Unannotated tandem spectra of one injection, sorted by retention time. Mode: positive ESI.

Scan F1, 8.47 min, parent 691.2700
{"data": [[689.515, 18], [632.423, 16], [631.416, 35], [519.287, 19], [459.277, 20], [325.160, 16], [269.100, 33], [251.091, 100], [233.082, 25], [223.096, 21], [205.086, 57], [187.073, 19], [177.092, 20], [159.079, 22]]}

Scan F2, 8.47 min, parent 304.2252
{"data": [[289.160, 23], [287.143, 16], [277.174, 20], [256.167, 17], [241.241, 24], [214.785, 30], [213.230, 16], [212.905, 6], [212.236, 100], [210.112, 3], [191.195, 5], [170.088, 8]]}

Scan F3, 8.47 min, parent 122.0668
{"data": [[108.126, 10], [108.079, 31], [107.073, 61], [106.066, 100]]}

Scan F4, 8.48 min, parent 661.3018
{"data": [[659.605, 40], [601.436, 45], [593.414, 54], [550.342, 42], [549.338, 100], [489.316, 40], [371.164, 34], [320.884, 45], [311.229, 44], [225.077, 81], [180.074, 37], [179.072, 55], [172.120, 61], [151.077, 39]]}

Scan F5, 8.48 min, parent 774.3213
{"data": [[772.486, 72], [715.498, 49], [715.450, 40], [714.499, 100], [705.544, 37], [705.503, 37], [703.517, 41], [592.396, 36], [486.278, 48], [430.212, 37], [334.166, 43], [306.172, 38], [260.159, 43], [157.061, 57]]}

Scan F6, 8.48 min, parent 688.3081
{"data": [[686.449, 54], [631.418, 58], [519.290, 41], [459.268, 29], [325.163, 33], [307.153, 31], [269.102, 80], [251.089, 100], [233.082, 70], [223.094, 49], [215.070, 36], [205.085, 77], [187.075, 59], [159.077, 33]]}

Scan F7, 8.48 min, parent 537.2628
{"data": [[535.332, 60], [513.936, 60], [441.295, 100], [408.792, 41], [385.169, 41], [281.098, 46], [268.835, 46], [265.968, 41], [255.161, 43], [255.140, 53], [244.959, 58], [184.896, 60], [146.069, 47], [131.073, 46]]}

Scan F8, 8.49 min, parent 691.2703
{"data": [[689.511, 25], [689.476, 17], [688.472, 25], [632.425, 24], [631.417, 52], [519.291, 28], [269.100, 100], [252.095, 29], [251.091, 82], [234.080, 16], [233.080, 58], [205.086, 84], [187.076, 60], [159.080, 19]]}

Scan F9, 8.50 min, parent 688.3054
{"data": [[686.449, 38], [685.444, 37], [631.414, 83], [576.344, 34], [516.322, 35], [325.166, 52], [269.100, 95], [252.095, 29], [251.092, 100], [233.081, 77], [215.069, 27], [205.085, 44], [187.073, 51], [177.091, 38]]}

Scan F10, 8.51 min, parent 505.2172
{"data": [[503.307, 100], [503.249, 89], [393.234, 65], [369.883, 60], [367.224, 62], [355.293, 68], [236.128, 65], [218.988, 70], [216.920, 63], [192.786, 71], [189.997, 70], [188.989, 87], [188.155, 60], [184.888, 62]]}

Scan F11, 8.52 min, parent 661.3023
{"data": [[658.602, 16], [658.497, 23], [602.438, 20], [601.434, 45], [549.337, 20], [489.317, 28], [378.192, 19], [377.184, 37], [226.078, 15], [225.074, 100], [207.063, 43], [189.055, 20], [179.071, 26], [161.058, 34]]}

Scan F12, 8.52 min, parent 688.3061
{"data": [[686.443, 68], [685.424, 52], [632.429, 36], [631.412, 87], [628.458, 50], [572.394, 29], [519.295, 33], [308.154, 38], [290.137, 47], [269.101, 97], [251.091, 100], [233.080, 44], [205.084, 52], [187.077, 57]]}

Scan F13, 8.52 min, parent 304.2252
{"data": [[290.183, 26], [288.115, 26], [274.236, 10], [274.138, 40], [213.236, 24], [212.237, 100], [202.092, 45], [194.967, 34], [191.068, 45], [172.111, 29], [146.035, 31], [142.051, 26], [122.091, 36]]}

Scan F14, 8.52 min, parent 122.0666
{"data": [[108.070, 27], [107.075, 100], [106.066, 98]]}

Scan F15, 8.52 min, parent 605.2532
{"data": [[603.482, 24], [603.452, 27], [545.379, 32], [494.274, 23], [493.278, 100], [433.260, 35], [432.236, 20], [381.153, 18], [321.133, 21], [225.077, 43], [197.086, 38], [179.071, 45], [151.076, 25], [121.064, 23]]}

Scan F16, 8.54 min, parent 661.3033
{"data": [[658.507, 20], [602.443, 22], [601.442, 28], [549.333, 29], [495.256, 15], [489.317, 23], [377.190, 28], [226.082, 18], [225.075, 100], [207.065, 35], [189.055, 14], [179.068, 23], [161.063, 19], [133.065, 21]]}

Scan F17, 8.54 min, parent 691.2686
{"data": [[689.479, 70], [688.546, 22], [688.476, 64], [631.408, 24], [516.327, 24], [459.285, 20], [308.151, 19], [269.103, 40], [251.091, 100], [233.078, 22], [205.083, 24], [187.075, 25], [177.096, 20], [161.099, 24]]}

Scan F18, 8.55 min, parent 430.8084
{"data": [[429.262, 19], [428.343, 44], [428.314, 20], [424.664, 17], [388.241, 36], [384.165, 36], [371.155, 26], [314.135, 34], [311.290, 100], [271.127, 49], [201.106, 38], [197.124, 17], [175.111, 24], [158.962, 85]]}

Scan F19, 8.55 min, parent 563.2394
{"data": [[561.392, 100], [561.312, 52], [538.999, 51], [442.236, 48], [367.846, 51], [357.153, 47], [343.127, 47], [310.315, 47], [298.174, 57], [284.821, 48], [282.279, 67], [202.928, 61], [129.076, 59], [95.079, 55]]}

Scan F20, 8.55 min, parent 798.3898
{"data": [[798.394, 100], [796.547, 26], [795.549, 30], [687.458, 28], [686.468, 54], [462.217, 34], [450.972, 28], [446.200, 41], [421.361, 24], [370.220, 25], [327.117, 26], [226.952, 35], [219.023, 27], [217.102, 78]]}

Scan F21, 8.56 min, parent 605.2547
{"data": [[546.384, 27], [545.380, 68], [493.277, 48], [433.253, 35], [381.151, 17], [321.131, 15], [225.076, 100], [207.065, 48], [197.080, 16], [189.054, 27], [179.069, 48], [161.060, 66], [151.075, 21], [133.065, 22]]}

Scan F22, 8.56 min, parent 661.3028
{"data": [[658.496, 24], [602.443, 22], [601.436, 35], [549.339, 27], [489.312, 45], [403.285, 20], [377.186, 20], [225.074, 100], [207.067, 62], [189.056, 22], [179.071, 39], [163.076, 24], [162.063, 21], [161.059, 59]]}

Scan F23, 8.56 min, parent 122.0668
{"data": [[120.083, 28], [108.079, 23], [108.052, 3], [107.074, 51], [106.065, 100], [105.952, 8], [105.056, 10]]}

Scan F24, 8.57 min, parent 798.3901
{"data": [[796.521, 20], [702.730, 20], [687.455, 19], [686.460, 30], [575.339, 23], [574.336, 60], [498.114, 19], [460.283, 21], [443.337, 19], [420.883, 23], [301.202, 19], [217.106, 100], [130.159, 26], [114.976, 21]]}

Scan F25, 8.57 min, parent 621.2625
{"data": [[621.261, 52], [619.432, 100], [619.394, 53], [470.161, 49], [385.356, 50], [331.802, 49], [320.039, 73], [311.292, 52], [283.254, 49], [271.934, 55], [243.935, 95], [240.960, 56], [236.152, 59], [129.993, 50]]}

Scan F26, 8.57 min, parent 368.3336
{"data": [[353.188, 55], [282.277, 100], [242.027, 53], [231.003, 51], [184.893, 86]]}

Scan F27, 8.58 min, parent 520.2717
{"data": [[518.359, 31], [517.411, 31], [408.274, 35], [317.279, 28], [250.142, 100], [232.135, 38], [209.116, 41], [192.109, 36], [184.891, 42], [181.119, 37], [163.110, 37], [149.093, 43], [134.063, 40], [110.057, 29]]}

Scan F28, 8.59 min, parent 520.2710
{"data": [[517.368, 92], [296.150, 44], [278.140, 29], [250.144, 100], [232.137, 61], [209.118, 29], [208.063, 34], [191.104, 55], [184.887, 39], [161.059, 30], [149.095, 57], [146.095, 30], [145.101, 30], [121.106, 37]]}

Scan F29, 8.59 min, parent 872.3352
{"data": [[868.615, 52], [815.559, 47], [703.440, 55], [640.375, 48], [373.185, 65], [344.176, 100], [326.175, 81], [323.111, 92], [280.167, 78], [277.119, 61], [263.885, 45], [262.990, 47], [151.078, 45], [133.068, 48]]}

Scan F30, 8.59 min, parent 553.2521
{"data": [[551.628, 75], [551.341, 34], [551.039, 25], [550.628, 100], [550.388, 27], [519.346, 28], [440.401, 29], [298.343, 47], [250.056, 25], [246.050, 24], [237.123, 31], [225.106, 26], [215.991, 23], [215.118, 27]]}

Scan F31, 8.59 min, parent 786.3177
{"data": [[783.528, 99], [727.498, 100], [726.484, 100], [689.692, 56], [498.285, 56], [442.211, 60], [346.166, 87], [318.171, 100], [269.243, 62], [250.185, 56], [227.149, 73], [226.955, 94], [196.811, 64], [158.961, 91]]}

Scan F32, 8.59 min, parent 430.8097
{"data": [[428.405, 51], [428.308, 79], [428.279, 54], [312.293, 62], [311.298, 69], [298.848, 47], [252.197, 57], [249.006, 41], [177.094, 41], [167.853, 64], [159.975, 55], [158.965, 100], [109.101, 47], [107.965, 48]]}

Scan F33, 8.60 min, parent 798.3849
{"data": [[798.386, 72], [795.552, 28], [686.464, 100], [661.470, 25], [575.333, 39], [462.554, 32], [462.044, 27], [444.194, 36], [425.358, 26], [287.045, 26], [284.273, 24], [217.104, 42], [186.988, 25], [115.876, 34]]}

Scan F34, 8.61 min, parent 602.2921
{"data": [[600.422, 38], [546.382, 15], [545.379, 48], [491.316, 19], [490.315, 20], [488.299, 20], [433.255, 30], [378.190, 21], [225.075, 100], [207.065, 55], [189.054, 31], [179.070, 36], [161.060, 45], [133.064, 18]]}

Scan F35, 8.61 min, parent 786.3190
{"data": [[727.489, 51], [726.485, 90], [674.385, 34], [614.362, 64], [554.341, 41], [442.218, 39], [347.164, 29], [318.169, 57], [300.158, 100], [256.167, 36], [254.151, 56], [227.141, 36], [226.951, 41], [122.093, 29]]}

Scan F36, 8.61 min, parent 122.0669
{"data": [[118.061, 25], [108.074, 33], [107.071, 100], [106.064, 78], [103.982, 36]]}

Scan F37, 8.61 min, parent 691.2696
{"data": [[689.484, 100], [688.468, 49], [653.317, 33], [632.437, 32], [631.411, 25], [628.468, 27], [520.331, 23], [269.101, 28], [251.090, 76], [228.086, 23], [226.950, 28], [206.085, 24], [205.085, 40], [159.082, 31]]}

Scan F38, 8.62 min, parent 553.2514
{"data": [[551.624, 58], [551.366, 33], [550.627, 100], [550.351, 19], [519.840, 19], [518.330, 19], [497.421, 19], [365.232, 22], [270.325, 19], [270.286, 21], [226.951, 19], [145.972, 19], [129.985, 18], [107.967, 22]]}

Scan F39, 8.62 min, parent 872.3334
{"data": [[870.594, 74], [869.635, 93], [869.585, 73], [813.546, 98], [812.517, 77], [702.414, 100], [403.233, 73], [390.189, 86], [372.179, 84], [305.096, 75], [287.089, 86], [226.949, 99], [177.099, 72], [171.073, 73]]}

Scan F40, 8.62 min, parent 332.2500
{"data": [[240.271, 100], [129.984, 63], [111.902, 78]]}

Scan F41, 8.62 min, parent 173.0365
{"data": [[171.097, 27], [161.110, 30], [160.116, 32], [160.098, 30], [159.095, 100], [158.844, 32], [158.098, 30], [156.072, 37], [155.064, 25], [145.074, 39], [143.075, 30], [131.084, 24], [116.065, 39], [115.057, 45]]}

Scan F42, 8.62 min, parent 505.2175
{"data": [[503.331, 78], [424.726, 73], [422.235, 89], [413.181, 58], [401.301, 81], [393.217, 58], [372.252, 58], [366.343, 59], [362.369, 73], [353.214, 69], [259.122, 78], [184.891, 100], [171.058, 67], [129.993, 64]]}

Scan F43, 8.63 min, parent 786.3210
{"data": [[729.506, 34], [727.499, 45], [726.483, 96], [674.375, 34], [666.461, 31], [614.364, 42], [554.343, 51], [346.165, 59], [318.170, 36], [305.145, 39], [300.158, 100], [282.145, 78], [272.162, 50], [254.153, 47]]}

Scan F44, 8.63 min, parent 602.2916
{"data": [[600.421, 60], [546.383, 42], [545.382, 38], [493.276, 26], [491.311, 29], [490.309, 45], [488.293, 33], [433.251, 29], [359.183, 22], [225.075, 100], [207.067, 29], [197.012, 21], [194.997, 31], [179.068, 21]]}

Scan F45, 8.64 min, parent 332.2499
{"data": [[303.170, 27], [299.147, 23], [276.154, 30], [241.269, 46], [240.268, 100], [226.946, 12], [119.088, 33]]}

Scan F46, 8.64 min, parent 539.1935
{"data": [[537.627, 11], [537.425, 10], [537.392, 22], [537.309, 18], [537.240, 15], [536.310, 13], [498.282, 18], [497.274, 100], [497.168, 11], [442.269, 10], [442.219, 17], [441.218, 18], [376.283, 11], [283.264, 12]]}

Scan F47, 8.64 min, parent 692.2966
{"data": [[690.506, 58], [689.489, 46], [653.323, 35], [634.453, 26], [632.449, 33], [578.419, 25], [312.240, 31], [311.294, 100], [256.155, 26], [251.091, 61], [234.150, 26], [226.945, 35], [205.087, 36], [129.986, 25]]}

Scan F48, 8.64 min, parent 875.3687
{"data": [[873.622, 89], [873.566, 72], [872.613, 62], [872.547, 59], [815.588, 35], [815.571, 32], [814.572, 45], [813.539, 68], [812.589, 36], [753.489, 39], [471.105, 100], [372.184, 33], [231.105, 37], [226.951, 39]]}

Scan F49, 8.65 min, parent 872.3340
{"data": [[870.587, 66], [851.171, 55], [755.532, 60], [700.479, 56], [692.485, 45], [448.245, 47], [372.174, 50], [362.916, 55], [354.165, 45], [326.168, 66], [305.098, 46], [287.087, 58], [236.088, 45], [226.949, 100]]}

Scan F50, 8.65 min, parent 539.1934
{"data": [[537.388, 11], [520.843, 7], [498.280, 21], [497.279, 100], [442.218, 12], [441.211, 24], [310.307, 9], [310.200, 7], [284.334, 7], [263.171, 8], [226.956, 8], [199.096, 8], [136.004, 9], [129.986, 12]]}

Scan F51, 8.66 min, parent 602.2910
{"data": [[600.428, 51], [600.337, 30], [599.423, 33], [599.380, 46], [545.378, 39], [517.364, 33], [493.280, 36], [491.313, 33], [490.313, 100], [433.254, 40], [378.186, 56], [225.073, 38], [179.068, 35], [166.117, 35]]}

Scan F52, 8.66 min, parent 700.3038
{"data": [[641.460, 41], [640.454, 68], [528.329, 48], [416.205, 27], [320.152, 52], [311.299, 29], [302.138, 49], [292.154, 37], [274.143, 43], [256.130, 100], [246.146, 58], [226.950, 30], [173.057, 26], [158.966, 26]]}

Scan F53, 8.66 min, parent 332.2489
{"data": [[330.202, 30], [316.188, 39], [315.187, 28], [282.096, 46], [262.036, 27], [241.266, 36], [240.266, 100], [199.115, 53], [192.087, 43], [164.112, 45], [141.944, 24], [125.033, 12], [119.079, 51], [104.967, 19]]}

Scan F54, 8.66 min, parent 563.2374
{"data": [[561.500, 25], [561.395, 100], [561.331, 27], [560.432, 26], [559.865, 29], [532.334, 29], [501.442, 32], [367.319, 25], [337.146, 25], [322.076, 25], [311.295, 28], [256.801, 25], [226.959, 36], [150.860, 35]]}

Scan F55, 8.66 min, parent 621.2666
{"data": [[619.406, 100], [618.904, 38], [584.380, 35], [576.884, 31], [538.228, 41], [418.193, 48], [398.162, 30], [340.360, 41], [331.165, 37], [311.294, 30], [283.251, 35], [265.962, 33], [258.869, 32], [129.988, 42]]}

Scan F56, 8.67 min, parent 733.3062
{"data": [[663.464, 42], [630.000, 49], [562.337, 100], [475.128, 39], [449.206, 57], [417.456, 43], [376.175, 51], [280.081, 43], [271.816, 47], [270.970, 39], [226.953, 56], [172.809, 50], [132.989, 54], [129.959, 49]]}

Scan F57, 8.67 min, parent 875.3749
{"data": [[873.611, 67], [873.126, 69], [815.568, 54], [692.454, 41], [643.413, 52], [640.382, 52], [502.343, 45], [471.104, 100], [379.918, 41], [324.154, 44], [287.088, 63], [277.105, 52], [259.098, 62], [226.951, 92]]}

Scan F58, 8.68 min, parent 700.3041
{"data": [[641.462, 30], [640.453, 65], [528.327, 84], [416.202, 92], [320.150, 100], [302.136, 38], [284.129, 25], [274.143, 86], [256.130, 55], [246.150, 44], [228.141, 39], [226.952, 35], [219.135, 25], [173.061, 34]]}

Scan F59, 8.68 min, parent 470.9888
{"data": [[469.375, 14], [391.180, 11], [271.095, 10], [246.097, 11], [244.981, 10], [172.115, 100], [172.077, 10], [133.104, 14], [129.990, 19], [129.069, 12], [128.143, 10], [118.046, 10], [116.052, 89], [108.126, 10]]}

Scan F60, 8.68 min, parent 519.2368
{"data": [[517.362, 35], [516.239, 12], [478.941, 11], [409.259, 17], [408.239, 15], [407.240, 100], [400.365, 17], [385.191, 12], [348.239, 12], [297.120, 16], [295.116, 23], [281.058, 11], [252.887, 10], [158.967, 11]]}

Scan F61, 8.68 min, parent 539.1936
{"data": [[537.467, 40], [537.384, 73], [537.337, 71], [498.276, 35], [497.277, 40], [490.266, 39], [481.261, 36], [442.206, 51], [441.218, 56], [289.190, 57], [282.280, 100], [226.961, 34], [143.917, 44], [111.924, 40]]}

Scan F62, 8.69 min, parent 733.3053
{"data": [[673.463, 82], [662.443, 63], [605.447, 63], [561.320, 96], [337.091, 99], [279.087, 100], [243.940, 97], [232.973, 75], [226.953, 93], [222.148, 63], [208.112, 87], [158.959, 64], [141.066, 70], [140.028, 63]]}

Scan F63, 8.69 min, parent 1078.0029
{"data": [[733.476, 50], [700.059, 53], [667.611, 55], [520.376, 55], [431.093, 52], [428.833, 50], [373.140, 53], [364.282, 67], [359.059, 49], [355.091, 58], [355.055, 100], [226.955, 100], [219.174, 50], [155.844, 56]]}

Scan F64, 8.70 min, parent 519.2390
{"data": [[517.365, 31], [516.394, 17], [509.173, 10], [496.233, 10], [463.297, 11], [409.247, 13], [408.247, 45], [407.237, 100], [395.316, 12], [332.118, 10], [295.152, 10], [295.115, 23], [229.077, 11], [171.092, 10]]}

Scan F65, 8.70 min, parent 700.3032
{"data": [[641.458, 43], [640.454, 75], [588.348, 29], [529.328, 42], [528.329, 33], [445.251, 26], [416.204, 33], [321.156, 26], [320.150, 100], [302.135, 19], [274.140, 34], [256.134, 19], [246.148, 20], [228.140, 30]]}

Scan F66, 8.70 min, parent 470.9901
{"data": [[469.425, 11], [469.389, 9], [279.935, 8], [268.033, 9], [226.170, 10], [204.086, 10], [174.122, 10], [172.116, 100], [166.094, 9], [164.919, 8], [129.986, 9], [128.140, 9], [117.051, 10], [116.053, 34]]}

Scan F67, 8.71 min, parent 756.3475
{"data": [[696.525, 65], [516.348, 56], [473.266, 81], [472.294, 97], [471.262, 57], [359.081, 60], [320.147, 92], [302.144, 88], [274.142, 62], [246.150, 100], [216.106, 56], [158.962, 55], [149.040, 59], [129.993, 65]]}

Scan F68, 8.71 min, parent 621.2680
{"data": [[619.460, 61], [619.427, 100], [619.369, 40], [618.430, 57], [576.425, 41], [469.462, 42], [341.361, 43], [261.035, 40], [239.089, 45], [225.043, 52], [224.181, 43], [179.859, 43], [130.156, 45], [122.096, 81]]}

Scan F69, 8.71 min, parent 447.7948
{"data": [[445.301, 100], [405.294, 39], [362.188, 44], [361.177, 36], [345.200, 56], [343.000, 41], [328.180, 38], [306.207, 35], [243.941, 36], [226.955, 41], [222.192, 36], [207.039, 34], [177.168, 37], [147.102, 43]]}

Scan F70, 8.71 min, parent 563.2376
{"data": [[561.391, 100], [560.523, 49], [560.369, 57], [376.875, 29], [357.157, 30], [319.118, 31], [292.901, 33], [291.306, 34], [282.275, 30], [281.291, 36], [243.770, 31], [226.954, 35], [168.010, 30], [158.961, 44]]}

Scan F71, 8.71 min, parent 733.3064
{"data": [[731.516, 44], [674.463, 44], [673.480, 59], [621.347, 49], [561.329, 100], [504.799, 46], [373.175, 42], [319.072, 44], [305.178, 63], [279.091, 51], [233.083, 45], [226.949, 100], [153.019, 43], [135.003, 43]]}

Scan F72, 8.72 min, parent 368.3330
{"data": [[338.203, 8], [325.327, 14], [324.324, 45], [315.856, 49], [285.294, 14], [284.295, 100], [248.984, 38], [236.015, 30], [212.098, 39], [208.255, 49], [199.183, 58]]}

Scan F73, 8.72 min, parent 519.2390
{"data": [[517.379, 19], [516.349, 7], [512.997, 6], [505.595, 6], [463.303, 10], [448.806, 6], [408.242, 43], [407.239, 100], [404.978, 6], [326.843, 6], [295.114, 14], [278.106, 6], [267.118, 6], [243.105, 6]]}

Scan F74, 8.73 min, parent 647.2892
{"data": [[645.489, 47], [601.408, 27], [584.668, 26], [537.650, 24], [536.319, 45], [535.322, 100], [519.359, 23], [489.054, 23], [424.201, 25], [423.200, 24], [226.940, 40], [193.118, 30], [158.968, 31], [123.011, 40]]}

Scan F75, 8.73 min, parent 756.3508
{"data": [[697.519, 60], [673.465, 60], [662.442, 55], [645.417, 70], [585.375, 56], [473.286, 85], [420.177, 54], [417.046, 56], [274.142, 86], [256.133, 100], [239.100, 60], [238.126, 72], [226.948, 74], [107.963, 59]]}

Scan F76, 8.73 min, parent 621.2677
{"data": [[619.435, 100], [618.612, 25], [600.349, 25], [553.370, 24], [544.869, 29], [507.369, 35], [386.181, 29], [364.236, 28], [311.302, 35], [239.116, 26], [239.080, 24], [216.919, 29], [161.112, 24], [122.098, 25]]}

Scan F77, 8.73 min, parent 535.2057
{"data": [[533.382, 86], [532.944, 70], [532.366, 100], [504.320, 56], [502.740, 49], [371.154, 47], [361.018, 47], [279.804, 55], [214.966, 49], [197.068, 58], [181.945, 53], [155.069, 47], [127.035, 50], [100.114, 49]]}

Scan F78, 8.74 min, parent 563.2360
{"data": [[561.404, 95], [560.400, 51], [481.238, 55], [446.687, 47], [401.257, 45], [337.076, 39], [334.123, 41], [317.190, 39], [311.323, 45], [310.321, 50], [293.136, 38], [282.317, 42], [282.277, 100], [158.959, 63]]}

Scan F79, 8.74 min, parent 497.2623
{"data": [[383.229, 35], [335.817, 35], [279.122, 37], [244.843, 35], [226.950, 52], [212.049, 34], [181.048, 50], [158.961, 100], [153.064, 39], [137.052, 35], [128.146, 41], [109.068, 48], [109.064, 33], [109.057, 35]]}

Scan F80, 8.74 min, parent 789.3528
{"data": [[787.529, 86], [786.518, 53], [757.022, 54], [727.468, 50], [677.405, 60], [487.313, 51], [461.323, 55], [318.169, 67], [310.136, 52], [279.156, 45], [265.966, 44], [226.954, 100], [177.089, 50], [124.120, 47]]}

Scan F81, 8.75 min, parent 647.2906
{"data": [[645.492, 64], [645.438, 50], [644.197, 40], [624.198, 41], [536.328, 91], [535.323, 100], [517.311, 42], [226.953, 64], [210.851, 45], [209.132, 42], [171.011, 68], [137.857, 43], [137.007, 60], [123.012, 45]]}

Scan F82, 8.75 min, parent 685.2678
{"data": [[683.443, 53], [682.762, 73], [681.475, 46], [649.439, 50], [617.483, 47], [610.958, 43], [531.681, 63], [520.374, 74], [428.272, 64], [299.133, 49], [243.944, 48], [226.950, 100], [197.107, 53], [121.020, 51]]}

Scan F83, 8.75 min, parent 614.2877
{"data": [[612.400, 11], [611.923, 12], [582.326, 13], [503.311, 30], [502.308, 100], [390.188, 19], [372.183, 17], [321.683, 13], [317.119, 11], [316.122, 12], [311.288, 11], [286.273, 12], [283.247, 11], [222.949, 12]]}

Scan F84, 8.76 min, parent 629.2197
{"data": [[610.564, 97], [609.208, 83], [593.347, 81], [583.042, 76], [372.225, 78], [320.139, 100], [313.225, 78], [235.911, 85], [235.052, 85], [210.091, 92], [207.065, 83], [203.027, 81], [198.125, 78], [181.097, 88]]}

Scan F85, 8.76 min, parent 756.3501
{"data": [[685.445, 48], [472.268, 72], [431.098, 62], [317.165, 47], [299.066, 100], [285.008, 70], [274.147, 47], [265.997, 57], [256.135, 81], [246.141, 61], [243.888, 51], [230.924, 47], [226.943, 58], [168.103, 49]]}

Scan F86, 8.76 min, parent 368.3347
{"data": [[365.201, 77], [352.156, 91], [327.185, 93], [324.323, 100], [323.155, 84], [284.297, 88], [279.771, 93], [274.896, 70], [266.994, 81], [254.849, 86], [217.092, 95], [147.068, 79], [128.949, 86], [127.147, 86]]}

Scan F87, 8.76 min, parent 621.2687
{"data": [[619.494, 31], [619.431, 100], [619.418, 56], [618.426, 29], [554.349, 26], [421.168, 26], [346.221, 28], [283.284, 25], [239.097, 30], [235.055, 47], [199.081, 26], [181.053, 24], [165.087, 37], [97.028, 24]]}

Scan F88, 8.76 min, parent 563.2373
{"data": [[561.514, 76], [561.397, 100], [560.511, 89], [404.201, 52], [390.227, 51], [383.685, 55], [343.135, 57], [299.209, 58], [251.139, 48], [237.162, 49], [200.111, 53], [184.887, 63], [122.091, 54], [102.071, 57]]}

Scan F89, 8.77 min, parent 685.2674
{"data": [[683.427, 100], [614.438, 80], [503.311, 50], [490.120, 40], [451.158, 43], [391.180, 40], [384.255, 40], [358.177, 38], [309.139, 45], [299.054, 38], [252.150, 46], [207.082, 49], [188.139, 38], [135.005, 46]]}

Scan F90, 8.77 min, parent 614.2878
{"data": [[611.406, 22], [547.614, 16], [503.315, 81], [502.309, 100], [447.259, 26], [446.245, 14], [409.126, 14], [391.201, 32], [390.188, 73], [372.182, 37], [316.153, 14], [316.115, 20], [227.205, 15], [189.019, 17]]}

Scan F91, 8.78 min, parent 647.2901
{"data": [[645.481, 95], [645.232, 61], [571.747, 56], [562.892, 60], [535.320, 100], [517.324, 56], [423.192, 60], [371.157, 52], [362.752, 54], [342.230, 52], [245.071, 54], [174.117, 52], [137.008, 93], [122.098, 60]]}

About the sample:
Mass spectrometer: maXis
Preparation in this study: Compounds diluted from 10 mM DMSO stock into methanol to 10 µM; Kinetex C18 column, 7 min water-acetonitrile gradient with 0.1% formic acid, Bruker maXis qTOF, positive ESI, data-dependent MS/MS.
Extract: methanol
Method: Bruker maXis qTOF, C18, positive ESI, data-dependent MS/MS
Material: BREVICARINE
Run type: standard
Dataset: Pretwick Phytochemical Library (NIH)
